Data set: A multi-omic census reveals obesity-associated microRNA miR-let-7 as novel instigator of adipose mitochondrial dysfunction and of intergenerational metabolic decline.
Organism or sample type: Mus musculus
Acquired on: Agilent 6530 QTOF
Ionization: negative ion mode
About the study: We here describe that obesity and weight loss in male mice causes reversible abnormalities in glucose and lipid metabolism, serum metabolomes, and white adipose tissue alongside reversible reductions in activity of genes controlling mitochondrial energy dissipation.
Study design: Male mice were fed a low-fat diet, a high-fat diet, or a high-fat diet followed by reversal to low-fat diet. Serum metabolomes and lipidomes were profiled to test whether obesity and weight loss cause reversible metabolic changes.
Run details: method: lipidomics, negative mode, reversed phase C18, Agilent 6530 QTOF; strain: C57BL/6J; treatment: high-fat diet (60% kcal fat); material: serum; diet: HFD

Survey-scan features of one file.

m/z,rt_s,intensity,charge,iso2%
102.932,755,1.1e3,-,-
947.014,755,1.1e3,-,-
198.042,755,1.1e3,-,-
687.011,755,1.5e3,-,-
990.998,755,1.1e3,-,-
197.964,756,1.2e3,-,-
212.101,756,1.2e3,-,-
551.289,756,1.1e3,-,-
808.979,756,1.1e3,-,-
528.984,756,2.0e3,-,-
717.041,756,1.8e3,-,-
226.983,756,1.2e3,-,-
850.999,756,1.2e3,-,-
192.960,756,1.1e3,-,-
446.203,757,1.7e3,-,-
134.049,757,1.4e3,-,-
775.014,757,1.1e3,-,-
523.001,757,1.9e3,3,-
142.120,757,1.3e3,-,-
100.999,758,2.2e3,-,-
282.976,758,2.0e3,-,-
217.122,758,2.0e3,-,-
827.014,758,1.2e3,-,-
212.097,758,1.2e3,-,-
233.034,758,1.1e3,-,-
227.202,759,1.2e3,-,-
410.314,759,1.2e3,-,-
921.023,759,1.1e3,-,-
531.010,759,1.5e3,-,-
139.007,759,1.3e3,-,-
777.014,760,1.7e3,-,-
294.180,760,1.1e3,-,-
101.018,760,1.8e3,-,-
1012.994,760,1.2e3,-,-
538.027,760,1.2e3,-,-
203.103,760,1.2e3,-,-
620.030,760,1.1e3,-,-
663.037,761,1.7e3,-,-
859.013,761,1.2e3,-,-
367.019,761,1.2e3,-,-
170.009,761,1.1e3,-,-
947.022,761,1.1e3,-,-
732.994,761,1.3e3,-,-
219.007,761,1.3e3,-,-
102.935,761,1.3e3,-,-
962.041,761,1.2e3,-,-
800.020,761,1.2e3,-,-
155.001,762,2.9e3,-,-
113.073,762,2.9e3,-,-
240.980,762,2.6e3,-,-
308.001,762,1.7e3,-,-
449.017,762,1.5e3,-,-
691.998,762,1.2e3,-,-
745.027,762,1.6e3,-,-
937.001,762,1.5e3,-,-
921.030,762,1.4e3,-,-
704.003,763,1.1e3,-,-
581.038,763,2.3e3,-,-
202.034,763,1.3e3,-,-
101.000,764,2.6e3,-,-
551.213,764,2.0e3,-,-
203.032,764,1.9e3,-,-
139.008,764,1.4e3,-,-
376.101,764,1.4e3,-,-
256.240,764,1.4e3,-,-
340.126,765,1.1e3,-,-
560.995,765,1.3e3,-,-
337.232,765,1.3e3,-,-
382.133,765,1.3e3,-,-
233.031,765,1.2e3,-,-
520.906,765,1.2e3,-,-
101.018,766,1.9e3,-,-
261.135,766,1.3e3,-,-
1119.021,766,1.3e3,-,-
169.062,766,1.2e3,-,-
159.078,766,2.7e3,-,-
282.977,766,2.0e3,-,-
482.150,766,1.1e3,-,-
155.079,766,1.1e3,-,-
930.986,767,1.3e3,-,-
814.993,767,1.3e3,-,-
384.176,767,1.2e3,-,-
363.141,767,1.2e3,-,-
611.006,767,2.1e3,-,-
301.006,767,1.4e3,-,-
239.001,767,1.4e3,-,-
487.310,767,1.4e3,-,-
403.123,767,1.1e3,-,-
282.974,768,1.9e3,-,-
523.006,768,1.7e3,-,-
793.009,768,1.1e3,-,-
990.997,768,1.1e3,-,-
212.102,768,1.5e3,-,-
195.085,768,1.2e3,-,-
469.204,769,2.6e3,-,-
221.005,769,1.3e3,-,-
693.008,770,2.0e3,-,-
139.011,770,1.2e3,-,-
930.991,770,1.2e3,-,-
241.214,770,1.2e3,-,-
353.210,770,1.1e3,-,-
435.169,770,1.1e3,-,-
253.033,770,2.6e3,-,-
487.305,771,1.6e3,-,-
198.042,771,1.3e3,-,-
146.972,771,1.3e3,-,-
181.068,772,1.2e3,-,-
489.293,772,1.1e3,-,-
276.994,772,2.2e3,-,-
717.037,772,1.9e3,-,-
874.028,772,1.4e3,-,-
171.098,772,1.1e3,-,-
226.980,772,1.1e3,-,-
271.085,773,1.4e3,-,-
799.031,773,1.3e3,-,-
949.018,773,1.2e3,-,-
289.024,773,1.2e3,-,-
611.012,773,1.8e3,-,-
449.010,773,1.7e3,-,-
711.020,773,1.4e3,-,-
422.996,773,1.3e3,-,-
827.028,773,1.2e3,-,-
581.393,773,1.2e3,-,-
636.014,774,1.7e3,-,-
319.229,774,1.6e3,-,-
1019.003,774,1.4e3,-,-
363.987,774,1.1e3,-,-
138.022,774,1.1e3,-,-
113.073,774,2.9e3,-,-
375.180,774,1.6e3,-,-
857.009,774,1.4e3,-,-
449.019,774,1.4e3,-,-
274.965,774,1.2e3,-,-
179.063,775,1.3e3,-,-
198.039,775,1.2e3,-,-
306.216,775,1.2e3,-,-
456.998,775,2.0e3,-,-
560.993,775,1.4e3,-,-
365.027,776,2.7e3,-,-
241.096,776,1.3e3,-,-
977.004,776,1.1e3,-,-
356.966,776,1.6e3,-,-
997.010,776,1.3e3,-,-
766.983,777,1.8e3,-,-
531.005,777,1.5e3,-,-
174.004,777,1.5e3,-,-
958.977,777,1.3e3,-,-
226.986,777,1.2e3,-,-
745.026,778,1.7e3,-,-
827.012,778,1.2e3,-,-
225.995,778,2.0e3,-,-
605.001,778,2.0e3,-,-
270.091,778,1.8e3,-,-
732.997,778,1.7e3,-,-
226.983,778,1.2e3,-,-
1031.006,778,1.2e3,-,-
155.029,779,1.7e3,-,-
489.298,779,1.1e3,-,-
769.003,780,1.5e3,-,-
609.996,780,1.4e3,-,-
373.201,780,1.3e3,-,-
850.993,780,1.1e3,-,-
219.008,780,1.3e3,-,-
303.001,780,1.2e3,-,-
827.027,780,1.1e3,-,-
447.014,781,2.9e3,-,-
469.204,781,2.7e3,-,-
309.174,781,1.8e3,-,-
274.964,781,1.1e3,-,-
181.072,781,1.1e3,-,-
663.034,781,1.7e3,-,-
367.031,781,1.2e3,-,-
294.179,781,1.1e3,-,-
531.008,782,1.5e3,-,-
520.968,782,2.2e3,-,-
793.012,782,1.3e3,-,-
704.008,782,1.1e3,-,-
656.886,783,1.8e3,-,-
253.034,783,1.8e3,-,-
1080.986,783,1.3e3,-,-
1648.986,783,1.3e3,-,-
241.093,783,1.2e3,-,-
928.834,783,1.2e3,-,-
179.063,783,1.2e3,-,-
978.994,783,1.1e3,-,-
529.008,783,2.4e3,-,-
239.001,783,1.4e3,-,-
609.992,784,1.2e3,-,-
385.003,784,1.1e3,-,-
792.865,784,1.1e3,-,-
447.017,785,3.0e3,-,-
203.103,785,1.3e3,-,-
627.217,785,1.1e3,-,-
276.993,785,2.7e3,-,-
529.033,785,2.0e3,-,-
311.167,785,1.9e3,-,-
663.040,786,1.9e3,-,-
376.100,786,1.1e3,-,-
401.130,786,1.1e3,-,-
440.997,787,2.2e3,-,-
